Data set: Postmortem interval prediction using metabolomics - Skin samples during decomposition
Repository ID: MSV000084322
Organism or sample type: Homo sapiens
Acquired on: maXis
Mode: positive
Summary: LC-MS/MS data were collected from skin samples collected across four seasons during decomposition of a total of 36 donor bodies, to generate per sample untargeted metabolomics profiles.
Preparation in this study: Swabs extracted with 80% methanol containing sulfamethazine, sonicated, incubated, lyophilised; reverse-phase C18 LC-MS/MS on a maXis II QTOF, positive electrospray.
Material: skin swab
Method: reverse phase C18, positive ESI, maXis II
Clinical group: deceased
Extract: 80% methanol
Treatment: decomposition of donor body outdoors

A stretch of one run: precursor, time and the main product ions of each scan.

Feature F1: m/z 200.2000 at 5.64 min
    200.1982: 100
    183.1266: 14
    141.1474: 13
    182.1553: 12
    89.0707: 12
    99.1141: 12
    85.1058: 10
    184.0572: 10
    116.1052: 9
    105.0278: 9
    170.1048: 8
    181.1355: 8
    121.0959: 7
    198.1097: 4

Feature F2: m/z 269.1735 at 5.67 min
    251.1998: 100
    269.1756: 37
    141.0871: 20
    95.0829: 20
    177.1295: 19
    267.1538: 17
    159.1159: 15
    155.1060: 14
    99.0798: 13
    251.1502: 13
    252.2035: 12
    217.1754: 11
    153.0875: 11
    193.1227: 9
    215.1666: 9
    173.1158: 9
    93.0722: 8
    131.0889: 8

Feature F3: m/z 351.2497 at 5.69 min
    351.2482: 100
    261.2221: 40
    277.2110: 24
    259.2080: 12
    243.2053: 12
    151.1108: 9
    162.1394: 8
    349.2053: 8
    241.1952: 8
    93.0689: 8
    163.1480: 8
    213.1530: 7
    133.1028: 7
    335.2650: 6
    121.0707: 6
    349.2332: 6
    333.2397: 6
    161.1317: 6

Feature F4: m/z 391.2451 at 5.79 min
    391.2433: 100
    355.2729: 8
    279.2287: 7
    245.2209: 6
    263.2420: 6
    149.0547: 5
    142.0768: 5
    135.1161: 5
    83.0885: 5
    236.1684: 4
    91.0567: 4
    187.1342: 4
    289.2807: 4
    303.2218: 4
    163.0791: 4
    353.2640: 4
    187.1536: 4
    243.2155: 4

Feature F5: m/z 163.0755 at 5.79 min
    105.0334: 100
    107.0531: 20
    126.0911: 16

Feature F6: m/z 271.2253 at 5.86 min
    206.1945: 100
    224.2115: 70
    216.1789: 57
    253.2040: 45
    252.1978: 42
    223.2085: 41
    205.1833: 38
    108.0882: 32
    255.2189: 31
    167.1374: 30
    223.1776: 29
    234.1501: 28
    149.0628: 27
    234.1932: 27
    252.0933: 27
    111.1128: 27
    207.1881: 26
    107.0832: 24

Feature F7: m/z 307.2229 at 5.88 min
    307.2228: 100
    291.1688: 16
    203.0871: 13
    305.2097: 10
    291.2018: 10
    111.0025: 8
    279.2135: 8
    239.0918: 8
    178.1060: 8
    179.0697: 8
    232.0930: 8
    151.1169: 7
    193.1451: 7
    135.0770: 7
    163.1116: 7
    97.0163: 7
    175.0781: 7
    239.1209: 7

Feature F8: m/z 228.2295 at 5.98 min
    228.2287: 100
    158.1591: 6
    173.1099: 6
    211.0942: 5
    209.1488: 5
    133.1034: 4
    79.9240: 3
    155.0994: 3
    125.0911: 3
    186.1797: 3
    149.0462: 3
    158.1401: 2
    123.0804: 2
    191.1338: 2
    109.1028: 2
    210.1857: 2
    149.0623: 2
    198.2085: 2

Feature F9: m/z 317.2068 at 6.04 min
    317.2057: 100
    149.0597: 11
    150.0601: 3
    105.0339: 2
    149.0277: 1
    106.0390: 1
    263.2434: 1
    217.1500: 1

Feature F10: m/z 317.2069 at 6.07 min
    317.2068: 100
    149.0577: 67
    150.0645: 17
    105.0364: 9
    301.2219: 3
    99.0839: 3
    105.0709: 3
    179.2267: 2
    163.0755: 2
    117.0586: 2
    151.0631: 2
    135.1211: 2
    155.0664: 2
    189.1221: 2
    299.2899: 2
    193.1201: 2
    290.1712: 2
    298.7000: 2

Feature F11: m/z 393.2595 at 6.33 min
    393.2607: 100
    253.1401: 33
    375.2392: 13
    376.2347: 12
    239.1377: 10
    305.1708: 9
    132.1044: 9
    263.1021: 9
    391.2147: 9
    391.2378: 8
    254.1517: 8
    348.3361: 7
    376.3258: 7
    86.0796: 7
    391.3384: 7
    306.1775: 6
    313.2070: 6
    164.0521: 6

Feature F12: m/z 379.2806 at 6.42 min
    379.2791: 100
    377.2707: 3
    377.2246: 1
    377.3119: 1
    319.2285: 1
    359.2992: 1
    363.3081: 1
    89.1251: 1
    377.3534: 1
    191.0741: 1
    105.0316: 1
    370.7270: 1
    109.0955: 1
    293.2101: 1
    303.2357: 1
    275.1703: 1
    277.2151: 1

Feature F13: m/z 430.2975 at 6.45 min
    166.0519: 100
    148.0405: 74
    366.2882: 55
    102.0365: 36
    367.2993: 24
    120.0488: 18
    412.2962: 18
    411.3165: 15
    88.0412: 15
    209.1154: 13
    166.0946: 13
    320.2965: 10
    428.3067: 10
    272.1880: 9
    189.1189: 9
    320.2561: 8
    408.2097: 8
    109.0619: 8

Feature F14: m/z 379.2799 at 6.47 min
    379.2802: 100
    377.2522: 8
    377.3055: 3
    363.3066: 1
    239.2293: 1
    98.0624: 1
    223.1707: 1
    125.0966: 1
    359.2026: 1
    337.0723: 1
    281.0973: 1
    363.2732: 1
    117.0732: 1
    167.0802: 1
    151.1500: 1
    143.0834: 1
    315.2786: 1
    173.1308: 1

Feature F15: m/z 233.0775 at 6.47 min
    233.0745: 100
    135.1223: 5
    121.1008: 5
    197.1298: 2
    192.1409: 2
    213.0820: 2
    135.0721: 2
    187.8275: 1
    150.0088: 1
    202.2014: 1

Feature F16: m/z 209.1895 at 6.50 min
    209.1863: 100
    149.0585: 56
    191.1829: 55
    123.1167: 29
    149.0254: 28
    95.0817: 25
    191.1608: 25
    111.1199: 24
    192.1815: 24
    153.1171: 21
    97.1012: 16
    149.1317: 15
    105.0313: 14
    193.1549: 13
    107.0836: 13
    190.1216: 12
    133.1052: 11
    121.1038: 9

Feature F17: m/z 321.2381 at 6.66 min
    321.2370: 100
    305.2481: 11
    207.1710: 4
    319.2233: 3
    319.1935: 2
    151.0973: 2
    191.1431: 2
    93.0611: 2
    319.2602: 2
    189.1631: 2
    319.1482: 2
    303.2214: 1
    147.1199: 1
    137.0940: 1
    304.2054: 1
    177.1601: 1
    193.1274: 1
    195.1319: 1

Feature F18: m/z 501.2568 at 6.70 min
    501.2590: 100
    215.0434: 8
    445.1918: 6
    499.3502: 4
    371.1255: 3
    401.2136: 3
    427.1908: 3
    198.1109: 2
    443.3338: 2
    399.1867: 2
    233.0478: 2
    158.9838: 2
    327.1286: 2
    399.1675: 2
    105.0377: 2
    372.1356: 2
    446.1945: 2
    463.2874: 2

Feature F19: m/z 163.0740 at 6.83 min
    163.0707: 100
    105.0382: 25
    105.0625: 14
    86.8804: 3

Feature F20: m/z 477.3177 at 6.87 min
    477.3204: 100
    335.2190: 68
    247.1301: 48
    207.0954: 46
    183.0981: 28
    336.2225: 15
    337.2783: 11
    317.2098: 10
    208.0997: 10
    336.1726: 10
    247.0840: 9
    475.3037: 9
    335.1777: 9
    167.0748: 8
    475.2642: 8
    163.0756: 8
    475.3455: 8
    318.2095: 7

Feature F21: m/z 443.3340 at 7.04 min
    443.3349: 100
    441.2891: 6
    259.0309: 5
    273.2287: 4
    163.0816: 4
    166.1257: 4
    341.1808: 4
    271.1191: 4
    184.0746: 4
    441.2426: 4
    100.0711: 4
    287.1034: 4
    162.1273: 4
    107.0849: 4
    397.3322: 4
    118.0877: 3
    195.1024: 3
    390.1329: 3

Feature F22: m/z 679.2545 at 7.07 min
    365.1335: 100
    337.1042: 49
    366.1351: 17
    677.4822: 14
    247.1303: 12
    338.1049: 10
    677.4307: 9
    367.1420: 7
    195.0977: 5
    337.0205: 3
    267.1228: 3
    149.0559: 3
    339.0996: 3
    333.2038: 2
    335.2176: 2
    677.3413: 2
    317.2171: 2
    325.2019: 2

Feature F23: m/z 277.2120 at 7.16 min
    277.2151: 100
    135.1178: 20
    172.1264: 19
    109.1039: 17
    195.1390: 17
    96.0420: 16
    123.1147: 16
    193.1213: 16
    151.1155: 14
    107.0864: 14
    150.1271: 13
    169.1647: 11
    261.2280: 11
    257.1386: 9

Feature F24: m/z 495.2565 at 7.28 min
    495.2584: 100
    362.3076: 16
    493.3358: 15
    493.2647: 9
    492.3436: 8
    440.1811: 8
    363.3048: 7
    334.3165: 7
    132.1020: 6
    167.1115: 5
    251.0307: 5
    348.3371: 5
    439.2082: 5
    152.0836: 5
    439.1796: 5
    478.3524: 5
    493.4079: 4
    293.2008: 4

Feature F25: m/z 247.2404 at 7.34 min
    135.1244: 100
    93.0710: 80
    124.0862: 59
    206.1368: 59
    121.0977: 54
    107.0603: 40
    177.1704: 38
    190.1621: 28
    229.1331: 26
    151.1523: 26
    122.0960: 23
    135.0965: 22
    177.9317: 12
    173.0723: 11
    96.0904: 11
    141.0720: 9

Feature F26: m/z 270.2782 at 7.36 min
    270.2765: 100
    199.1376: 7
    113.0684: 7
    233.2297: 6
    170.1524: 6
    153.0811: 6
    183.1358: 6
    263.9721: 5
    190.0117: 5
    200.1846: 5
    166.9687: 4
    229.2196: 4
    254.2638: 3
    161.1030: 3
    217.1240: 3
    268.2578: 3
    265.2531: 3
    183.1009: 2

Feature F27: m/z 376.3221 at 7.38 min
    265.2549: 100
    122.0665: 79
    121.0656: 73
    138.0802: 69
    97.1045: 68
    357.2977: 64
    339.3031: 50
    266.2156: 49
    360.2635: 47
    93.0668: 45
    266.2466: 45
    110.9191: 42
    238.2219: 41
    149.0435: 41
    339.2643: 38
    320.1664: 37
    248.1679: 36
    290.1722: 36

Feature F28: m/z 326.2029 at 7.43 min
    326.2006: 100
    289.2626: 16
    171.1489: 15
    223.1308: 12
    139.1155: 11
    307.2604: 11
    311.3098: 11
    178.1243: 11
    111.1056: 11
    167.1035: 10
    198.1809: 10
    212.1825: 10
    271.2490: 10
    95.0820: 10
    291.2705: 10
    185.0836: 9
    324.2203: 8
    109.0968: 8

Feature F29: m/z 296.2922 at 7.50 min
    296.2939: 100
    277.2113: 26
    279.1919: 12
    279.2287: 11
    195.1372: 11
    241.1964: 10
    125.1033: 9
    175.1276: 9
    137.1253: 8
    227.1133: 8
    109.0980: 8
    255.2312: 8
    167.1407: 7
    161.1345: 7
    251.2386: 7
    106.0752: 7
    116.1103: 6
    163.0746: 6

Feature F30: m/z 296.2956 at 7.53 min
    277.2192: 100
    279.2273: 76
    257.2586: 62
    183.1671: 50
    202.0948: 48
    239.2378: 48
    237.2237: 40
    263.2403: 40
    195.1566: 39
    245.2089: 37
    249.1458: 37
    257.1849: 37
    221.2059: 37
    151.1180: 35
    231.2000: 34
    276.2578: 32
    189.1132: 31
    259.1956: 29

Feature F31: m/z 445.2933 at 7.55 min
    301.2126: 100
    443.3380: 34
    302.2206: 34
    445.2951: 26
    427.3500: 11
    327.3057: 10
    443.0824: 10
    443.3839: 9
    259.0282: 8
    315.0887: 8
    443.2798: 7
    179.0672: 7
    256.2588: 7
    217.2041: 7
    430.3772: 6
    167.0664: 6
    135.1186: 6
    107.0786: 6

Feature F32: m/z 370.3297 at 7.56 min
    132.1020: 100
    370.3256: 53
    86.0971: 18
    324.3296: 11
    133.1035: 9
    352.3189: 7
    239.2368: 6
    309.2627: 5
    368.3390: 4
    95.0857: 3
    353.3202: 3
    325.3384: 3
    157.0717: 3
    324.2618: 3
    111.1132: 3
    109.0982: 3
    125.1325: 3
    324.2886: 3

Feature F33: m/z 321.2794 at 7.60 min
    321.2816: 100
    95.0853: 30
    263.2314: 24
    319.2648: 20
    319.2292: 20
    181.1255: 17
    304.2206: 13
    237.1824: 12
    201.1480: 11
    264.1928: 10
    302.2728: 10
    245.2337: 9
    319.1921: 9
    314.2278: 5

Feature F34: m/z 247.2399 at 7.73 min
    247.2380: 100
    95.0875: 25
    121.1007: 17
    163.1520: 14
    109.1047: 13
    107.0914: 13
    151.1505: 13
    165.1565: 12
    137.1267: 11
    191.0974: 10
    91.0552: 10
    124.0838: 9
    189.1212: 9
    93.0547: 8
    83.0886: 8
    245.2398: 8
    187.1165: 7
    149.1103: 7

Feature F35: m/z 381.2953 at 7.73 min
    379.2767: 100
    381.2957: 77
    379.2096: 9
    357.1935: 7
    271.2472: 6
    118.0876: 6
    361.2617: 6
    361.3062: 6
    179.1042: 6
    201.0018: 5
    263.2346: 5
    95.0811: 5
    159.1170: 5
    264.2240: 5
    255.0734: 5
    173.1311: 5
    338.2781: 5
    338.3336: 5

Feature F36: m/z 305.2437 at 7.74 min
    305.2408: 100
    247.1556: 7
    201.1415: 6
    145.0775: 6
    119.0849: 6
    161.0414: 4
    287.1609: 4
    303.2313: 4
    187.0687: 3
    89.0110: 2
    96.1115: 2

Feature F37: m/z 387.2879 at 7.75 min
    387.2835: 100
    123.0471: 49
    339.3355: 26
    385.3334: 22
    339.2393: 17
    242.0485: 17
    130.1263: 15
    130.0517: 14
    105.0399: 13
    273.2229: 13
    335.2244: 13
    213.1485: 12
    134.0757: 12
    367.2181: 11
    148.0560: 10
    259.2306: 10
    385.1600: 10
    209.1331: 10

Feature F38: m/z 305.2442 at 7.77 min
    305.2412: 100
    303.1266: 21
    145.0781: 15
    192.1266: 14
    219.1563: 14
    286.2336: 14
    256.0403: 11
    289.1708: 9
    205.2019: 8
    289.1312: 7
    236.9108: 5
    191.1096: 3

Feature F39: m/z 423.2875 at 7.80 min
    423.2919: 100
    180.9897: 11
    237.0528: 6
    359.2853: 3
    151.0720: 3
    132.0993: 3
    166.0844: 3
    255.0716: 3
    367.1813: 3
    190.1177: 2
    239.1642: 2
    421.3257: 2
    187.1141: 2
    207.1387: 2
    236.1672: 2
    329.2380: 2
    119.0554: 2
    280.1718: 2

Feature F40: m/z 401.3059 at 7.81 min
    137.0649: 100
    399.3069: 45
    119.0497: 43
    139.0616: 13
    158.0927: 12
    401.3040: 12
    292.1151: 12
    163.0559: 10
    153.8697: 10
    100.0733: 9
    146.0897: 9
    138.0631: 9
    276.1876: 9
    127.0741: 9
    144.0799: 8
    136.8349: 8
    163.0765: 8
    242.1998: 8

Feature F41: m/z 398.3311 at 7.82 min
    398.3367: 100
    132.1001: 79
    363.2269: 71
    352.2705: 60
    129.0650: 59
    233.1442: 58
    351.3223: 58
    175.1000: 54
    214.1292: 53
    83.0556: 52
    168.1125: 48
    88.1125: 46
    119.0260: 43
    135.0495: 43
    293.2762: 42
    223.0476: 41
    239.1560: 41
    173.1383: 40

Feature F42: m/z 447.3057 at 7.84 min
    303.2273: 100
    447.3092: 16
    445.2317: 13
    304.2329: 12
    304.2081: 10
    445.3686: 8
    167.0703: 8
    179.0703: 6
    445.3399: 4
    333.1052: 4
    389.1882: 4
    169.0725: 4
    189.1404: 4
    185.1471: 4
    303.1263: 3
    166.0896: 3
    139.0716: 3
    305.2400: 3

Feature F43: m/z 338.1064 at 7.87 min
    338.1066: 100
    263.2263: 8
    165.1249: 6
    251.1942: 6
    170.0948: 6
    97.1062: 6
    105.0680: 6
    227.0410: 6
    179.1112: 6
    187.0519: 5
    239.1509: 5
    262.2089: 5
    245.2251: 5
    203.1595: 5
    336.2600: 5
    193.0597: 4
    265.2601: 4
    276.1776: 4

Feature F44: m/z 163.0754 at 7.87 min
    163.0732: 100
    105.0107: 19
    105.0351: 13
    105.9061: 5

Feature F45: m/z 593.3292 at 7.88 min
    593.3295: 100
    291.1945: 26
    293.2086: 24
    591.4673: 16
    537.2452: 15
    211.1356: 15
    591.3928: 11
    591.4954: 10
    277.2163: 10
    97.0687: 9
    165.0945: 9
    188.0851: 9
    538.2665: 8
    223.1303: 7
    278.2124: 7
    575.4568: 7
    139.1088: 7
    590.3983: 7

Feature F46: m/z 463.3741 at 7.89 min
    445.3731: 100
    177.0927: 42
    163.0720: 33
    404.3142: 32
    173.0894: 30
    139.0752: 30
    137.0466: 28
    427.3487: 28
    445.3236: 26
    207.1349: 25
    282.3141: 25
    165.0917: 25
    446.3380: 23
    225.0306: 22
    229.1223: 22
    163.1471: 21
    95.0849: 19
    357.3219: 19

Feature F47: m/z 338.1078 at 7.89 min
    338.1069: 100
    166.1188: 6
    336.2055: 6
    245.2235: 5
    151.1520: 4
    250.2134: 4
    181.1491: 4
    263.2263: 4
    279.2336: 4
    106.0694: 4
    281.2070: 4
    321.2862: 4
    118.8843: 3
    263.2589: 3
    333.9257: 3
    319.3098: 3

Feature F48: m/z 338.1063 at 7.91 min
    338.1074: 100
    115.0779: 8
    97.0958: 7
    83.0892: 7
    262.0256: 7
    157.1347: 6
    246.2207: 5
    219.2175: 4
    258.8535: 4
    320.1980: 4
    177.1690: 4
    318.1653: 4
    109.0714: 4
    245.2281: 4
    269.0839: 4
    336.3329: 4
    189.1686: 4
    195.1702: 3

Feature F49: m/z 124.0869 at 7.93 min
    124.0867: 100
    124.0619: 12
    124.0504: 10
    124.0123: 10

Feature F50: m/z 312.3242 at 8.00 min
    312.3219: 100
    310.3071: 29
    256.2599: 16
    310.2629: 4
    293.2044: 4
    294.1768: 3
    81.0721: 2
    97.1045: 2
    111.1154: 2
    190.1098: 2
    211.1416: 2
    187.1096: 2
    271.2682: 2
    98.1072: 2
    226.2072: 2
    295.2371: 2
    295.2930: 2
    128.0879: 2

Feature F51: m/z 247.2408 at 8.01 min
    247.2395: 100
    124.0852: 35
    163.1098: 26
    95.0867: 21
    159.1183: 18
    135.1215: 16
    124.0683: 13
    165.1161: 11
    96.9206: 9
    226.7712: 5

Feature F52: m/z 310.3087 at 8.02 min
    256.2594: 100
    207.1734: 67
    277.1910: 65
    165.1147: 64
    121.0695: 63
    156.1275: 61
    85.0627: 59
    168.1439: 58
    293.1697: 52
    231.2014: 49
    114.1110: 48
    308.2367: 47
    253.2126: 42
    184.1727: 40
    170.1016: 32
    215.7687: 31
    293.2192: 31
    294.2779: 31

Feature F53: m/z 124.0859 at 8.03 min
    124.0873: 100
    79.0573: 5

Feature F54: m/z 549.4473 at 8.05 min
    277.2123: 100
    295.2287: 70
    547.3138: 32
    296.2263: 31
    337.1032: 31
    339.2785: 28
    377.3429: 27
    280.2364: 26
    547.3646: 25
    265.1851: 24
    161.1318: 20
    295.1986: 20
    195.1394: 19
    179.1468: 17
    378.3457: 17
    249.1935: 17
    179.1284: 17
    449.3359: 17

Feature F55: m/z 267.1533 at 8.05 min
    267.1531: 100
    265.2428: 27
    122.1004: 20
    111.0743: 18
    248.2874: 11
    155.1058: 11
    232.1407: 10
    217.1317: 9
    167.1069: 7
    248.2506: 7

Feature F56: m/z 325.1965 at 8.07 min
    325.1996: 100
    265.2496: 18
    105.0682: 9
    99.0789: 9
    283.2364: 7
    158.1224: 6
    181.1384: 6
    282.8811: 5
    195.1801: 5
    278.1720: 5
    197.2305: 5
    247.2432: 5
    271.1701: 5
    323.2174: 5
    149.1284: 5
    283.2667: 4
    239.2245: 3
    323.2928: 3

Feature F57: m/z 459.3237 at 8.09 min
    459.3228: 100
    457.3558: 11
    419.3355: 10
    161.0966: 6
    223.1700: 5
    399.2958: 5
    441.3420: 5
    423.3349: 5
    429.2725: 4
    411.3699: 4
    297.2364: 4
    109.1022: 4
    202.1081: 4
    261.1163: 4
    286.2224: 4
    209.1045: 4
    126.0595: 4
    167.0597: 4

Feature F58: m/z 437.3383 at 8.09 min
    437.3402: 100
    435.3210: 19
    419.3360: 10
    337.2747: 8
    135.1142: 8
    183.0685: 7
    279.2227: 7
    291.1953: 6
    265.2440: 6
    193.1220: 6
    161.0888: 6
    309.2003: 6
    193.0913: 5
    287.0522: 5
    163.1074: 5
    180.0816: 5
    435.2738: 5
    264.1305: 5

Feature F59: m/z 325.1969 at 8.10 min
    325.1952: 100
    127.0401: 11
    88.1137: 10
    247.2392: 9
    323.2159: 8
    323.1835: 8
    210.1224: 7
    283.2434: 7
    284.2752: 7
    237.1566: 6
    126.0591: 6
    181.1523: 6
    307.1925: 5
    323.2493: 4
    265.2520: 4

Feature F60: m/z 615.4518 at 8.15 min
    615.4609: 100
    335.2156: 29
    613.4568: 25
    189.1075: 18
    277.1984: 14
    491.4268: 13
    613.3733: 13
    222.0792: 12
    475.3380: 12
    108.0886: 11
    294.1906: 11
    177.1329: 11
    301.1758: 11
    597.3430: 11
    333.1523: 10
    317.2177: 10
    321.2811: 10
    295.1996: 9

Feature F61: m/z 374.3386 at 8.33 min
    111.0616: 100
    326.1351: 92
    192.1816: 88
    212.0914: 88
    333.2784: 79
    337.1801: 77
    239.1442: 63
    344.2033: 62
    304.2732: 54
    320.0384: 21

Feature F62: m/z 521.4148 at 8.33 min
    503.4085: 100
    519.3724: 93
    521.4128: 61
    519.3242: 37
    109.1011: 28
    339.2214: 27
    507.3423: 27
    141.1566: 26
    316.2316: 24
    164.0963: 24
    255.1842: 24
    269.1303: 24
    161.1284: 23
    355.2986: 23
    505.4056: 23
    195.1318: 22
    170.1116: 21
    349.2750: 21

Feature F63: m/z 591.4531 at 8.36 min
    591.4539: 100
    589.4431: 17
    121.1029: 12
    277.2178: 12
    335.2149: 11
    296.2256: 8
    267.2662: 7
    127.1056: 7
    588.3777: 7
    293.2019: 6
    306.2013: 6
    317.2136: 6
    128.9038: 5
    295.2049: 5
    336.2157: 5
    307.1908: 5
    284.0090: 5
    299.2484: 5

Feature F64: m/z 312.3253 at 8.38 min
    193.1614: 100
    293.2026: 94
    263.2343: 91
    209.1190: 89
    149.0511: 83
    208.0919: 81
    310.3144: 73
    277.1982: 70
    293.1815: 70
    297.3167: 69
    199.0687: 61
    167.1030: 52
    210.1386: 50
    135.1077: 34
    293.2939: 28

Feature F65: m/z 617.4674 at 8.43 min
    335.2137: 100
    615.4728: 90
    285.2325: 26
    335.1731: 22
    317.2144: 20
    303.2243: 19
    317.1834: 19
    323.2988: 18
    615.5945: 18
    339.2586: 18
    181.1622: 17
    615.3406: 16
    599.4658: 15
    514.0370: 14
    215.1366: 14
    412.3638: 14
    614.4316: 14
    428.3961: 14

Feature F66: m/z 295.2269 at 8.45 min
    277.2172: 100
    295.2232: 56
    189.1041: 42
    162.1051: 27
    279.2281: 26
    217.1643: 25
    278.2080: 24
    122.1107: 23
    97.0568: 20
    169.0677: 20
    219.1964: 20
    257.1985: 19
    134.1004: 19
    123.0706: 18
    99.0549: 18
    175.1462: 18
    205.1157: 17
    137.0955: 16

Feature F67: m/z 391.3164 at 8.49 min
    391.3144: 100
    389.3100: 28
    125.0742: 22
    389.2773: 16
    109.0787: 12
    279.1710: 9
    389.2025: 9
    261.1624: 8
    293.1206: 8
    335.1924: 7
    372.3148: 6
    375.2043: 5
    320.2516: 3

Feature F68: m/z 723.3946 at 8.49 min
    723.3892: 100
    721.4944: 11
    365.1476: 8
    667.3410: 8
    171.0986: 6
    499.1452: 5
    293.2091: 5
    522.2524: 5
    267.2074: 5
    289.0687: 5
    118.0973: 5
    198.2012: 5
    720.4911: 5
    175.1313: 4
    441.3124: 4
    366.3333: 4
    611.3009: 4
    649.3137: 4

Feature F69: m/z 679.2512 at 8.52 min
    365.1418: 100
    337.1028: 48
    676.5173: 23
    675.4927: 20
    338.1129: 19
    366.1364: 19
    676.4775: 16
    168.0180: 11
    676.5865: 11
    376.2994: 10
    167.1066: 10
    337.0632: 10
    661.5381: 10
    191.1120: 10
    215.1163: 10
    447.3121: 9
    382.3049: 9
    322.2390: 9

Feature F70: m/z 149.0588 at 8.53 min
    149.0589: 100

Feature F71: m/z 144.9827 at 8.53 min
    144.9820: 100
    121.9680: 47

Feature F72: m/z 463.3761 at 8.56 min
    463.3713: 100
    139.0754: 31
    177.1004: 20
    133.0971: 18
    337.2016: 17
    373.3208: 17
    109.1013: 16
    238.1067: 15
    301.2852: 15
    167.0710: 14
    175.1038: 13
    197.1743: 13
    213.1310: 13
    461.3253: 12
    183.0608: 11
    429.2831: 11
    461.3719: 11
    203.0698: 9

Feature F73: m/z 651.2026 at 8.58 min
    337.1043: 100
    649.5009: 45
    338.1068: 17
    337.2750: 14
    631.4537: 14
    141.1213: 14
    337.0300: 14
    340.2886: 12
    631.3586: 10
    591.5046: 10
    393.2535: 9
    647.4597: 9
    227.1012: 9
    278.1505: 8
    649.4156: 8
    82.9948: 8
    123.1107: 8
    255.1667: 8

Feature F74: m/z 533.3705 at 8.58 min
    531.4119: 100
    449.3316: 42
    279.2390: 37
    157.0853: 36
    212.1627: 35
    195.0542: 33
    278.2216: 32
    193.1928: 28
    303.1972: 28
    321.2754: 27
    155.0952: 27
    277.2167: 27
    297.2662: 26
    506.4312: 26
    531.3542: 26
    139.1183: 25
    211.1144: 25
    278.1407: 25
